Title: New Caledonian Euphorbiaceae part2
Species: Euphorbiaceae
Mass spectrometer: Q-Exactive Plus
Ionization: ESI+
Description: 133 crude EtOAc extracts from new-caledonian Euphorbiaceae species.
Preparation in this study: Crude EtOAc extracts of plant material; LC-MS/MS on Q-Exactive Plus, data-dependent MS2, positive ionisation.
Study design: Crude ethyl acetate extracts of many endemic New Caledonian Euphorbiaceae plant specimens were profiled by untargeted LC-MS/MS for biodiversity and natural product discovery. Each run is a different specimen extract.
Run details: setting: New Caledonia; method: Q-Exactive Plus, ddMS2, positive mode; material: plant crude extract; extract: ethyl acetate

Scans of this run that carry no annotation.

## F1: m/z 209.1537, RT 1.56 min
- 55.0550:649
- 83.0496:999
- 83.0860:539
- 95.0496:409
- 107.0858:404
- 109.1014:306
- 121.1013:839
- 151.1117:484
- 167.1431:736
- 203.9385:549

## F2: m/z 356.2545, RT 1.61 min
- 85.0653:119
- 96.0810:73
- 113.0599:104
- 114.0916:999
- 131.1179:101
- 190.1222:52
- 208.1333:166
- 227.1751:143
- 244.2017:49

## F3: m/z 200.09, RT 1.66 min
- 83.0496:41
- 124.0759:91
- 125.0599:35
- 140.0705:76
- 141.0545:101
- 168.0654:208
- 172.0603:54
- 181.0759:999
- 182.0794:206
- 200.0904:122

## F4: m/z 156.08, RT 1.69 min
- 61.0114:52
- 64.0004:36
- 72.9377:163
- 74.9381:29
- 90.9481:51
- 113.9639:271
- 115.9642:82
- 126.9555:34
- 131.9743:64
- 156.0807:999

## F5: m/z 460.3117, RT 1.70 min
- 64.0862:53
- 64.0898:291
- 87.0445:47
- 89.0601:999
- 133.0859:250

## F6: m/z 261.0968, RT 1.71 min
- 55.0185:125
- 69.0341:137
- 81.0339:999
- 99.0444:369
- 115.0392:38
- 141.0545:221
- 159.0652:73
- 192.9621:34

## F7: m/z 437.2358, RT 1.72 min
- 114.0914:10
- 149.0231:17
- 188.0930:18
- 437.2350:999

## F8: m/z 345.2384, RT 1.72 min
- 64.9640:58
- 96.0811:50
- 114.0915:999
- 115.0946:35
- 132.1020:150
- 137.0598:84
- 227.1748:74
- 228.1593:529
- 245.1856:148
- 327.2277:202

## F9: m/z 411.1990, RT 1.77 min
- 116.0805:10
- 136.0625:13
- 278.1608:106
- 279.1614:11
- 284.9726:12
- 411.1985:999

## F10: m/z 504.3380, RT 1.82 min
- 87.0443:45
- 89.0601:999
- 133.0860:294
- 372.2008:37

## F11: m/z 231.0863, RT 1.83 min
- 61.0112:58
- 69.0341:999
- 83.0859:120
- 87.0444:347
- 111.0808:47
- 129.0546:354
- 157.0859:36

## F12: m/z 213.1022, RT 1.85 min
- 83.0860:121
- 88.0761:81
- 111.0808:54
- 157.0852:30
- 185.0709:341
- 195.0915:999
- 196.0949:65
- 213.1025:120

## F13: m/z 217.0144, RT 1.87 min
- 61.0114:114
- 114.0915:151
- 115.0949:161
- 139.0000:73
- 157.0109:999
- 217.0139:38

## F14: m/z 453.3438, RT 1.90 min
- 96.0811:372
- 113.1076:141
- 114.0916:999
- 209.1647:968
- 226.1910:366
- 227.1745:181
- 228.1592:347
- 322.2484:745
- 435.3324:381
- 453.3434:526

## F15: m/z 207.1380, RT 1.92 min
- 85.0288:999
- 107.0858:99
- 109.1014:213
- 121.1013:101
- 123.1169:810
- 147.1168:144
- 149.0961:222
- 184.9690:158
- 189.1276:113
- 207.1379:315

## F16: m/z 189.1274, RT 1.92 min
- 119.0855:168
- 144.9472:81
- 145.1010:213
- 147.0802:116
- 147.1167:297
- 156.0932:336
- 159.1166:163
- 171.1166:786
- 174.1039:120
- 189.1272:999

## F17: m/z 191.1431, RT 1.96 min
- 95.0858:151
- 107.0858:370
- 121.0650:148
- 121.1013:296
- 133.1012:149
- 147.1167:168
- 149.0960:635
- 149.1324:148
- 173.1325:287
- 191.1429:999

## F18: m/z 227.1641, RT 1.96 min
- 69.0340:126
- 69.0705:89
- 97.1017:101
- 107.0858:238
- 109.1015:110
- 125.0962:999
- 149.0962:120
- 153.0908:219
- 167.0036:159
- 209.1534:141

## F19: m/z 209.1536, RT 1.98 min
- 107.0858:417
- 121.1013:279
- 125.0961:999
- 149.0960:502
- 149.1324:257
- 151.1116:493
- 153.0909:228
- 163.1481:252
- 191.1430:364
- 209.1534:453

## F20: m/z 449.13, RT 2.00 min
- 297.0755:370
- 298.0789:999
- 299.0815:225
- 324.0945:255
- 327.0862:125
- 328.0894:397
- 329.0918:105
- 338.1100:241
- 352.0895:223
- 376.0895:159

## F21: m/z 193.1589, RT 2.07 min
- 85.0653:316
- 91.0546:436
- 95.0860:280
- 99.0808:798
- 107.0859:217
- 109.1014:733
- 133.1012:324
- 135.1168:312
- 137.0961:683
- 193.1586:999

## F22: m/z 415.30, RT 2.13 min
- 96.0813:40
- 114.0917:999
- 115.0950:108
- 132.1021:41
- 209.1650:33
- 227.1755:56
- 228.1595:252
- 229.1628:62
- 245.1860:73
- 341.2411:53

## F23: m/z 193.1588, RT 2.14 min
- 85.0653:293
- 93.0703:184
- 95.0859:155
- 99.0808:999
- 107.0859:198
- 109.1015:471
- 133.1013:169
- 135.1169:299
- 137.0962:263
- 193.1588:696

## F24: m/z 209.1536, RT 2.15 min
- 93.0702:424
- 95.0860:333
- 107.0858:916
- 109.1015:409
- 121.1014:508
- 133.1012:399
- 149.1325:999
- 151.1118:564
- 191.1428:328
- 209.1534:403

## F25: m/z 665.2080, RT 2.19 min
- 109.0287:108
- 127.0390:183
- 297.0755:610
- 323.0908:255
- 327.0860:999
- 337.1068:437
- 351.0860:356
- 365.1015:104
- 375.0860:305
- 393.0964:624

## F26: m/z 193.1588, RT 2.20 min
- 57.0343:161
- 85.0652:160
- 91.0546:999
- 99.0807:495
- 107.0857:197
- 109.1014:313
- 119.0857:181
- 133.1010:276
- 137.0962:212
- 193.1584:559

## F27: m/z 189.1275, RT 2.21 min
- 105.0702:50
- 119.0857:85
- 131.0855:999
- 132.0891:52
- 144.9469:64
- 145.1013:60
- 147.0804:149
- 147.1167:379
- 171.1167:77
- 189.1272:335

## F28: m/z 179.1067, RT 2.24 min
- 93.0703:127
- 105.0702:80
- 107.0859:306
- 119.0857:54
- 121.0650:52
- 133.1013:564
- 134.9562:109
- 150.9510:54
- 161.0961:271
- 179.1067:999

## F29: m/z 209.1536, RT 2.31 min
- 71.0498:130
- 95.0496:999
- 99.0445:419
- 107.0859:179
- 133.1013:194
- 151.1117:196
- 153.0911:402
- 191.1429:149
- 203.9383:142
- 209.1533:285

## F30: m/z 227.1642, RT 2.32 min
- 93.0703:224
- 95.0495:999
- 97.0652:503
- 99.0444:473
- 107.0859:226
- 114.0916:270
- 115.0756:746
- 121.1013:265
- 133.1012:494
- 153.0910:470

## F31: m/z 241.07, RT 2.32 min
- 63.9118:143
- 84.9602:999
- 102.9707:86
- 159.0654:79
- 162.9735:558
- 164.1071:55
- 167.0701:68
- 180.9841:519
- 181.0468:54
- 198.9945:37

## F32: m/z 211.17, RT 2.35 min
- 81.0703:211
- 93.0702:144
- 95.0494:456
- 95.0859:430
- 99.0807:999
- 109.1013:534
- 135.1167:219
- 137.0960:408
- 155.1065:356
- 193.1585:149

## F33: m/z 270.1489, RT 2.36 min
- 109.0650:19
- 149.0959:19
- 170.0962:611
- 171.0995:39
- 270.1485:999

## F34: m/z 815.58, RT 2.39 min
- 64.1755:53
- 815.5800:999

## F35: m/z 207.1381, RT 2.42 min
- 107.0859:543
- 119.0858:289
- 123.0807:700
- 147.1168:329
- 149.0962:974
- 151.0755:421
- 165.1274:270
- 184.9693:365
- 189.1275:908
- 207.1380:999

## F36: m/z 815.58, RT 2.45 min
- 77.0418:6
- 118.0557:6
- 175.9460:7
- 540.8171:8
- 566.9921:8
- 575.5667:8
- 696.9030:9
- 815.5797:999

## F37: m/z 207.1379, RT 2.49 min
- 83.0496:172
- 107.0858:176
- 119.0856:249
- 123.0805:659
- 149.0960:631
- 151.0752:401
- 161.1325:246
- 184.9691:366
- 189.1272:898
- 207.1378:999

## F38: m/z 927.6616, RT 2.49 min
- 927.6610:999

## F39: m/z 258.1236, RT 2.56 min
- 63.9254:76
- 86.0604:87
- 112.0759:874
- 147.0551:119
- 173.0709:369
- 197.9742:118
- 234.9516:66
- 240.1129:999
- 241.1164:74
- 258.1234:629

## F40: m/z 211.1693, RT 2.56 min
- 83.0860:133
- 95.0495:256
- 95.0859:266
- 99.0444:117
- 99.0807:999
- 109.1014:299
- 135.1168:121
- 137.0960:227
- 155.1065:259
- 193.1587:102

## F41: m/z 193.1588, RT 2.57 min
- 93.0703:640
- 95.0859:359
- 99.0808:511
- 107.0858:546
- 109.1014:999
- 133.1012:504
- 135.1168:898
- 137.0961:599
- 175.1480:346
- 193.1587:964

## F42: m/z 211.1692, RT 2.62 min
- 83.0859:127
- 95.0495:440
- 95.0858:306
- 99.0443:142
- 99.0807:999
- 109.1014:343
- 135.1165:130
- 137.0960:325
- 155.1065:261
- 193.1585:127

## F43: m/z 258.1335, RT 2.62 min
- 83.0496:142
- 84.0448:54
- 101.9501:47
- 138.0913:160
- 156.0653:223
- 166.0861:223
- 184.0967:999
- 185.1000:48
- 197.9742:65
- 216.1229:174

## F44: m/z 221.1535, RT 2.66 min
- 67.0548:218
- 79.0547:322
- 91.0545:238
- 93.0702:999
- 107.0857:272
- 119.0857:330
- 121.1012:292
- 161.1322:254
- 185.1323:174
- 221.1533:186

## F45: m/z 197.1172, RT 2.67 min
- 57.0705:999
- 85.0652:660
- 93.0702:151
- 107.0856:332
- 133.1012:309
- 135.1166:432
- 161.0957:252
- 174.9846:240
- 179.1064:828
- 197.1171:448

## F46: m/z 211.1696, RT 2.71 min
- 71.0498:554
- 95.0496:972
- 95.0859:732
- 99.0809:479
- 105.0703:363
- 107.0859:999
- 109.1015:388
- 135.1170:468
- 137.0962:553
- 155.1066:368

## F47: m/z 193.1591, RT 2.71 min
- 71.0498:183
- 105.0702:370
- 107.0859:999
- 109.1015:192
- 119.0856:175
- 133.1013:266
- 135.1170:312
- 137.0962:175
- 175.1481:297
- 193.1589:315

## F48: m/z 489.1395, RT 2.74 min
- 103.0393:42
- 121.0284:42
- 209.0443:90
- 284.0673:64
- 285.0752:81
- 297.0753:475
- 298.0797:61
- 327.0859:999
- 328.0894:133
- 357.0957:67

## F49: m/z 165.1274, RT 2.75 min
- 81.0703:256
- 107.0857:972
- 109.0648:526
- 109.1012:268
- 115.9641:264
- 119.0855:266
- 123.1168:517
- 137.0959:647
- 142.9667:389
- 165.1271:999

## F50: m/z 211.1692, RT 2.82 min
- 83.0860:126
- 95.0494:233
- 95.0858:374
- 99.0443:151
- 99.0807:999
- 109.1013:417
- 135.1167:145
- 137.0960:237
- 155.1063:232
- 193.1585:126

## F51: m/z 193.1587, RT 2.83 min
- 55.0549:295
- 93.0702:410
- 95.0858:340
- 107.0857:388
- 109.1013:775
- 133.1011:535
- 135.1167:657
- 137.0959:451
- 175.1479:326
- 193.1585:999

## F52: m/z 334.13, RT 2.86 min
- 83.0109:183
- 96.0813:36
- 114.0915:999
- 117.0549:42
- 192.0264:132
- 193.0345:672
- 194.0421:226
- 209.1648:48
- 228.1593:112
- 334.1256:43

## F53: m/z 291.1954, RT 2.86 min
- 81.0704:597
- 107.0860:579
- 109.1014:563
- 111.0806:619
- 135.0806:730
- 151.0755:999
- 191.1430:552
- 207.1377:672
- 233.1534:655
- 291.1950:520

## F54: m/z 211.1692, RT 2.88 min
- 83.0859:128
- 95.0495:230
- 95.0859:342
- 99.0444:132
- 99.0807:999
- 109.1014:423
- 135.1168:146
- 137.0960:270
- 155.1066:242
- 193.1585:110

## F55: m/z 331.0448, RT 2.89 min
- 271.0233:162
- 299.0182:999
- 300.0226:88
- 315.0131:65
- 316.0208:529
- 317.0253:36
- 331.0444:538

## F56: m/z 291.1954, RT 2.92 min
- 79.0548:365
- 81.0704:515
- 93.0703:520
- 119.0857:385
- 131.0856:356
- 135.0804:532
- 149.0962:523
- 231.1009:386
- 249.1115:493
- 291.1944:999

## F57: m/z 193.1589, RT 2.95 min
- 85.0653:294
- 93.0702:341
- 99.0807:999
- 107.0858:347
- 109.1014:619
- 133.1012:446
- 135.1167:549
- 137.0959:334
- 147.1165:311
- 193.1587:760

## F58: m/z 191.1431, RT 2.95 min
- 107.0858:540
- 109.1014:414
- 121.1013:411
- 131.0855:334
- 133.1012:427
- 135.0804:322
- 147.1167:241
- 173.0597:238
- 173.1324:485
- 191.1429:999

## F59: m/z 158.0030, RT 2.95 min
- 55.9351:256
- 78.9975:173
- 90.9481:58
- 97.0079:313
- 106.9922:938
- 115.9641:93
- 125.0025:999
- 128.9507:319
- 135.9453:150
- 146.9612:84

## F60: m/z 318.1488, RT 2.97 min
- 79.0548:33
- 103.0545:275
- 105.0701:25
- 107.0494:243
- 121.0645:25
- 131.0491:326
- 170.0963:785
- 171.0998:39
- 318.1485:999
